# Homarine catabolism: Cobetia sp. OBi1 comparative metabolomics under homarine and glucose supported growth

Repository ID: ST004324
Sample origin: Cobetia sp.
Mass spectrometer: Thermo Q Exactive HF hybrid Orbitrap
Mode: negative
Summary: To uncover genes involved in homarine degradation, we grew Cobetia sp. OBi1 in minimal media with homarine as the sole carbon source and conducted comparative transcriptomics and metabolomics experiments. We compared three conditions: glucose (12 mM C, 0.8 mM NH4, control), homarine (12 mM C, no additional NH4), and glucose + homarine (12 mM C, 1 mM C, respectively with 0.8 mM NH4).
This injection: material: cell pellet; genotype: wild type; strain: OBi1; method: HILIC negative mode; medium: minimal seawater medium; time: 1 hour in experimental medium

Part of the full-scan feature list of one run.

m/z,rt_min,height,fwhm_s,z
147.067,8.08,7.0e4,10,-
90.009,8.08,6.3e4,9,-
146.071,8.08,5.8e4,17,-
292.005,8.08,5.5e4,54,-
198.078,8.08,4.5e4,8,-
334.856,8.08,4.4e4,30,-
144.056,8.08,3.9e4,10,-
149.046,8.08,3.7e4,10,-
113.060,8.09,5.1e4,7,-
261.984,8.09,4.4e4,18,-
274.866,8.09,3.7e4,21,-
98.955,8.09,3.4e4,31,-
126.904,8.09,3.2e4,8,-
129.029,8.09,3.2e4,43,-
99.044,8.13,3.2e4,27,-
410.837,8.15,5.2e4,19,-
61.006,8.16,3.2e4,10,-
154.946,8.18,1.6e5,29,-
194.939,8.18,5.5e4,16,-
174.954,8.18,4.4e4,19,-
155.082,8.18,3.7e4,15,-
116.933,8.20,1.2e5,44,-
264.060,8.20,5.9e4,15,-
310.902,8.20,3.4e4,12,-
288.084,8.21,5.3e4,8,-
110.043,8.21,3.5e4,9,-
243.075,8.21,3.2e4,10,-
123.901,8.23,2.1e5,5,-
243.081,8.25,2.6e5,17,1
120.056,8.25,1.8e5,9,-
131.035,8.25,1.3e5,7,-
130.040,8.25,1.3e5,10,-
171.067,8.25,1.0e5,6,-
147.067,8.25,8.5e4,3,-
173.082,8.25,5.8e4,9,-
408.839,8.25,5.6e4,23,-
235.953,8.25,5.2e4,19,-
177.077,8.25,5.0e4,7,-
187.061,8.25,3.7e4,6,-
108.055,8.25,3.4e4,7,-
